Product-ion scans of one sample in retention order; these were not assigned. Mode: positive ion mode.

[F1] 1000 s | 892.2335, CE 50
#M/Z;rel_int
400.1675;32
466.2739;29
467.1863;39
497.2146;34
553.3134;36
637.3381;42
654.3610;100
655.3674;35
656.3625;30
749.4474;34
767.4423;86
768.4460;49
772.4161;31
772.9188;28
804.4376;34
805.6261;34
820.4964;36
866.5057;35

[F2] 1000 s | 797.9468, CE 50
#M/Z;rel_int
426.7219;26
530.2779;27
553.3021;45
554.2819;33
637.3266;35
654.3600;45
767.4424;100
793.1127;45

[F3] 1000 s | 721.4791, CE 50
#M/Z;rel_int
721.2446;100
2781.6760;50
4622.6836;43

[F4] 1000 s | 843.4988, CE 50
#M/Z;rel_int
546.2854;54
654.3531;64
655.3525;64
749.4264;75
767.4366;100
841.4031;89

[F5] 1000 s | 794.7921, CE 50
#M/Z;rel_int
84.0808;100
86.0961;63
110.0713;95
119.9694;60
362.9655;61

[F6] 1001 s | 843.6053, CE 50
#M/Z;rel_int
467.1910;35
528.2514;38
554.2880;33
609.3154;43
637.3360;44
646.5010;30
654.3574;100
767.4402;43
768.4354;48
840.7849;42

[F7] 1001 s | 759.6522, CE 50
#M/Z;rel_int
599.0681;57
654.3549;100

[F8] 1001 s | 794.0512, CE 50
#M/Z;rel_int
84.0806;64
110.0715;100
252.9258;32
257.0861;34
412.9753;36
551.2682;31
733.2441;40

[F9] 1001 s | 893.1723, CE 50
#M/Z;rel_int
553.3157;71
654.3599;91
767.4433;100
778.1617;57
822.3618;58
866.5018;71

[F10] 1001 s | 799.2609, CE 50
#M/Z;rel_int
466.2804;39
553.3063;50
654.3558;100
767.4455;65

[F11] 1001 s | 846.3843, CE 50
#M/Z;rel_int
448.3119;76
605.6995;81
654.3563;100

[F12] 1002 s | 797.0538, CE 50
#M/Z;rel_int
400.1616;21
445.2084;29
467.1893;26
524.2480;30
538.2270;36
553.3100;46
593.3339;29
600.2886;19
636.8488;22
637.3334;30
654.3561;100
655.3616;44
693.3790;35
693.8915;18
749.4344;32
767.4407;86
768.4486;41
772.9214;21

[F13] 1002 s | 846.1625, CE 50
#M/Z;rel_int
504.7351;81
512.1726;77
533.3270;100
553.2993;83
749.4249;83
757.4198;88

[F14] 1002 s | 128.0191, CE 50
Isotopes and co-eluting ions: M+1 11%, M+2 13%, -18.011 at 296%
#M/Z;rel_int
50.6354;23
50.8546;20
61.8556;25
64.8821;22
82.0651;100
90.5803;22

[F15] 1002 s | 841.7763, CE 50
#M/Z;rel_int
400.1631;26
467.1906;33
524.2439;21
538.2297;39
553.3103;39
637.3362;36
654.3526;100
655.3614;42
656.3710;29
720.3936;20
749.4449;48
750.4374;22
767.4418;81
768.4453;57
772.4240;24
786.4403;26
804.4398;23
820.4824;35

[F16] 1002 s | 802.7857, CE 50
#M/Z;rel_int
654.3676;100

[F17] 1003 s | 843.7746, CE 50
#M/Z;rel_int
449.2612;26
467.1849;26
553.3043;33
637.3226;25
652.3362;27
654.3533;44
655.3724;25
656.3718;39
693.3742;30
724.3884;30
767.4474;100
772.4239;33
836.4403;34

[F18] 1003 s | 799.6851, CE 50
#M/Z;rel_int
466.2809;55
553.3083;50
767.4425;100

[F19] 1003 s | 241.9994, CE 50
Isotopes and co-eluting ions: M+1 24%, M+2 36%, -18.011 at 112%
#M/Z;rel_int
62.0812;96
176.8231;91
203.1934;100
221.1517;92

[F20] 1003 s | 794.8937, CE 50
#M/Z;rel_int
84.0805;84
86.0961;81
110.0713;100
142.1257;53
364.9499;64

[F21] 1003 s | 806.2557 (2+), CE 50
#M/Z;rel_int
209.1037;100
487.9211;60
518.3901;63

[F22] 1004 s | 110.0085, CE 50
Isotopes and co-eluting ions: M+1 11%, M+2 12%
#M/Z;rel_int
68.9822;71
86.9928;100
100.0247;64

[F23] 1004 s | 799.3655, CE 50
#M/Z;rel_int
426.5743;55
492.8242;61
553.3143;76
654.3629;93
664.0314;59
767.4445;100
790.7390;81

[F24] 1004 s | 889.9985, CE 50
#M/Z;rel_int
467.1902;38
493.2610;25
524.2430;28
553.3092;36
654.3630;100
749.4466;32
767.4484;76
772.4292;38
820.4861;29
821.4637;28
864.4682;30
866.5378;34

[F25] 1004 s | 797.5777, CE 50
#M/Z;rel_int
412.2217;32
445.2095;27
453.2096;30
466.2726;35
467.1903;39
484.2856;33
488.2670;27
524.2418;28
553.3062;59
593.3207;26
629.3242;30
637.3228;27
654.3575;86
728.9111;29
767.4422;100
768.4370;38
772.4359;34
772.9162;34

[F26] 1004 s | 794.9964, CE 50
#M/Z;rel_int
84.0807;97
88.1090;46
110.0713;100
116.1072;55
137.9175;47
330.1541;48
357.1664;48

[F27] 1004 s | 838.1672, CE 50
#M/Z;rel_int
94.1371;21
110.0708;100
120.0811;28
278.1237;21

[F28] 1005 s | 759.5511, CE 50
#M/Z;rel_int
654.3539;100

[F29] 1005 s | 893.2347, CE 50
#M/Z;rel_int
553.3148;40
654.3521;51
698.3530;27
767.4448;100
768.4393;56
866.4965;40
880.1671;35
885.9692;41

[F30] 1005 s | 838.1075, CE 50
#M/Z;rel_int
110.0709;100
120.0808;21
129.1027;59
161.8624;21

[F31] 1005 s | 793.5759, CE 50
#M/Z;rel_int
94.3444;63
120.0813;100
322.3257;66
354.2365;68

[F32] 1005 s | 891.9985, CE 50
#M/Z;rel_int
467.1888;30
484.2910;27
524.2541;29
527.7975;26
553.3113;48
637.3417;30
654.3583;100
655.3647;31
708.3505;25
734.4144;26
760.1791;26
767.4404;100
768.4419;42
772.4202;29
813.4259;26
838.4147;38
851.8252;28
866.5065;48

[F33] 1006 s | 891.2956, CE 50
#M/Z;rel_int
400.1634;28
417.2158;31
467.1891;31
524.2487;26
553.3082;43
554.2957;25
621.3486;25
637.3248;40
654.3568;71
655.3608;40
693.3808;29
749.4447;31
750.4284;27
767.4415;100
768.4481;41
772.4297;28
820.4834;25
866.5055;41

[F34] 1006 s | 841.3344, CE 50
#M/Z;rel_int
400.1627;18
445.2111;18
467.1899;30
538.2248;21
553.3108;47
554.2869;29
636.8495;19
637.3304;18
654.3565;90
655.3654;31
749.4421;27
767.4433;100
768.4446;37
772.4288;28
773.4327;18
813.4260;21
820.4860;33
822.4006;19

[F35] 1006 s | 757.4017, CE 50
#M/Z;rel_int
553.3146;100
555.4234;68
625.0179;78
637.3401;86
654.3566;86
655.3680;79
676.9556;80

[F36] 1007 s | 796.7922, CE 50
#M/Z;rel_int
417.2132;21
466.2789;20
467.1899;33
538.2295;28
553.3077;45
554.3004;21
636.8477;23
637.3220;29
654.3542;100
655.3668;34
656.3673;34
700.3900;22
749.4391;29
750.4213;25
767.4451;69
768.4550;30
772.9310;34
791.4232;21

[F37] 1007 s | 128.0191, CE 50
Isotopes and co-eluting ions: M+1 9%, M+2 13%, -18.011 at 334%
#M/Z;rel_int
49.9018;18
82.0650;100
90.9175;17
91.8969;19

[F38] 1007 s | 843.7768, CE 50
#M/Z;rel_int
442.1911;36
445.2081;43
524.2424;39
637.3466;61
654.3653;98
655.3745;38
719.9529;31
767.4401;100
774.4042;47
813.4307;46
820.4913;49

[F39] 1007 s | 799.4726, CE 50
#M/Z;rel_int
466.0351;38
487.0704;39
637.3495;55
654.3605;100
708.3969;51

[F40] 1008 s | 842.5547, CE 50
#M/Z;rel_int
453.2161;27
524.2510;30
546.2729;34
553.3009;43
555.2802;25
582.2969;24
654.3615;100
655.3686;26
698.3528;26
749.4457;36
750.4259;37
752.4021;28
763.3767;25
765.4089;28
767.4464;77
820.4882;31
829.4333;40
842.5633;54

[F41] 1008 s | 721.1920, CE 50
#M/Z;rel_int
428.2579;84
710.5009;100
718.3771;94
719.2439;90

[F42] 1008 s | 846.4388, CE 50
#M/Z;rel_int
654.3560;100
794.1242;89

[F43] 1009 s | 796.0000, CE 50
#M/Z;rel_int
416.6769;75
421.2534;86
431.8182;77
433.2115;76
439.0889;76
439.7578;81
472.2218;76
478.3835;85
539.1890;89
541.5516;85
642.5645;86
646.0348;100
652.3747;95
685.3669;100
713.2759;75
720.8633;74

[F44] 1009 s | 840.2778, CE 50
#M/Z;rel_int
434.1564;89
767.4586;100

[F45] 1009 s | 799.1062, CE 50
#M/Z;rel_int
403.9282;50
467.1874;67
553.3119;66
643.3198;54
654.3546;100
734.4025;51
767.4481;97

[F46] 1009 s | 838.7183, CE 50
#M/Z;rel_int
110.0712;100
120.0807;46
129.1023;48
136.0754;26
518.1543;28

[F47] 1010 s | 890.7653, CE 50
#M/Z;rel_int
412.2204;23
441.1920;22
467.1894;23
524.2496;32
538.2216;22
553.3106;50
637.3335;28
654.3568;85
655.3614;31
656.3670;25
749.4456;32
767.4435;100
768.4537;42
772.4285;29
772.9260;24
813.4257;23
820.4869;30
866.5096;34

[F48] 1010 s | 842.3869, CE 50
#M/Z;rel_int
524.2510;45
538.2240;31
553.3110;51
582.3080;31
628.3341;47
654.3612;100
695.3752;33
714.3490;43
749.4388;61
750.4416;39
767.4449;98
768.4491;35
808.4244;45
813.4338;42
820.4830;47

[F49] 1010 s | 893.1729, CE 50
#M/Z;rel_int
466.1213;39
497.2195;51
503.2881;56
530.2879;49
654.3596;100
714.3600;60
767.4382;95
865.4390;60

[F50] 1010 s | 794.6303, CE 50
#M/Z;rel_int
652.6160;89
699.8621;100

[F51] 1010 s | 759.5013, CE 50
#M/Z;rel_int
606.2243;83
653.6621;83
654.3612;82
655.3597;100

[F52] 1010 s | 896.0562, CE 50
#M/Z;rel_int
580.2986;67
654.3488;100

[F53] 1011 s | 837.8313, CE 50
#M/Z;rel_int
110.0715;100
129.1027;29
211.0941;25
427.1670;21

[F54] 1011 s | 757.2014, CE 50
#M/Z;rel_int
406.2180;34
433.4469;36
538.2263;42
553.3036;54
607.3387;47
637.3393;41
654.3613;100
655.3660;50
656.3666;46
749.4343;77

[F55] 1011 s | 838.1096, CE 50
#M/Z;rel_int
475.7460;100

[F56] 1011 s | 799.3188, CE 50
#M/Z;rel_int
484.2838;63
556.6370;53
767.4478;100

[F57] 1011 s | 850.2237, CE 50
#M/Z;rel_int
654.3626;58
717.4075;56
767.4424;100

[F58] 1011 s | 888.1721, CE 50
#M/Z;rel_int
410.3167;65
410.9402;73
433.6184;72
524.5211;75
535.8243;73
536.0695;66
537.5196;66
563.3395;70
592.4266;75
609.7814;68
610.6668;70
615.9833;70
617.7308;100
671.9149;71
676.6870;71
694.7303;69
728.8864;68
767.6478;64

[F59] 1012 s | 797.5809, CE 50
#M/Z;rel_int
441.1923;33
449.2571;30
466.2773;30
467.1887;46
524.2440;38
538.2289;38
553.3098;47
554.2921;32
612.3737;31
654.3538;100
655.3585;30
749.4479;42
767.4455;68
768.4611;44
772.4197;43
772.9240;38
791.4341;30
792.1157;26

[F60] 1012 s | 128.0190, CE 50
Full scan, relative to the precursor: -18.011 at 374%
#M/Z;rel_int
55.0542;30
60.8426;24
67.3142;26
70.8476;23
82.0652;100
85.4488;25
126.2930;30

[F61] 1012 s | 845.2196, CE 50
#M/Z;rel_int
482.3162;81
501.6460;76
516.3842;76
563.7847;77
615.6656;78
621.3494;81
641.5392;74
647.2727;76
654.3616;82
655.3540;97
662.3786;93
681.7272;80
765.3611;83
767.4508;100
768.6348;85
769.8555;91
824.4118;81
841.4464;93

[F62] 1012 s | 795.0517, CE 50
#M/Z;rel_int
86.0963;100
110.0714;91
129.1022;59

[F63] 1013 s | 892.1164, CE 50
#M/Z;rel_int
400.1619;32
467.1905;33
477.2582;29
499.2550;29
542.3074;35
553.3041;42
637.3236;33
654.3563;100
655.3585;43
692.3516;31
693.3829;40
732.3979;29
767.4477;97
775.4484;35
813.4324;30
820.4771;38
849.4283;36
866.5128;42

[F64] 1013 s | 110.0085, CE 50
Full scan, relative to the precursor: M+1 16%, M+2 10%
#M/Z;rel_int
40.5584;89
44.8623;99
46.2224;100
54.5254;78
56.1638;91
63.6124;74
83.2930;87

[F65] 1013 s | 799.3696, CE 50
#M/Z;rel_int
400.1640;40
538.2229;43
553.3129;46
654.3533;83
656.3682;45
767.4371;100
772.4212;40

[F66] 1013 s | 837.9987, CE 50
#M/Z;rel_int
411.5985;90
436.0910;83
454.1074;96
612.5934;100
755.4182;92

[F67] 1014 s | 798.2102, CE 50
#M/Z;rel_int
582.2902;64
654.3578;78
656.3521;56
696.3668;77
767.4460;100
788.5912;71
796.4394;62

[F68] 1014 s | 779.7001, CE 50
#M/Z;rel_int
1493.5972;100
1589.2201;95

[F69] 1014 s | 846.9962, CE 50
#M/Z;rel_int
490.1096;73
569.2958;67
767.4411;72
838.5594;100

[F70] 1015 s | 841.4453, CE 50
#M/Z;rel_int
400.1624;20
467.1835;41
524.2460;21
538.2297;30
553.3083;41
621.3513;21
637.3284;27
654.3557;100
655.3641;38
656.3690;31
693.3854;20
749.4459;32
767.4431;88
768.4448;35
772.4219;41
807.4216;20
813.4229;24
820.4880;25

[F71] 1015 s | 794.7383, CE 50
#M/Z;rel_int
109.7426;46
110.0712;100
228.4264;64
368.5060;46
446.3256;49

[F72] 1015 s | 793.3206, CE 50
#M/Z;rel_int
84.0807;69
85.2499;56
110.0705;100
129.7050;56
174.3239;52
228.4287;93
310.3667;59

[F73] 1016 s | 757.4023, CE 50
#M/Z;rel_int
467.1868;41
484.2842;21
546.2617;25
553.3062;47
563.3342;21
582.3005;25
594.3267;23
637.3171;23
654.3616;100
655.3589;43
656.3744;25
693.3870;29
694.3801;25
708.3502;26
749.4372;26
750.4279;30

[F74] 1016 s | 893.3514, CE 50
#M/Z;rel_int
553.3141;97
654.3582;97
655.3480;47
767.4491;100
768.4426;69
825.4844;48
887.9559;64

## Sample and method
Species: Homo sapiens (uninfected)
Acquired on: Thermo Orbitrap Exploris 240
Health: uninfected
Time: 12 h
Material: red blood cells
Dose: 41 µM
Run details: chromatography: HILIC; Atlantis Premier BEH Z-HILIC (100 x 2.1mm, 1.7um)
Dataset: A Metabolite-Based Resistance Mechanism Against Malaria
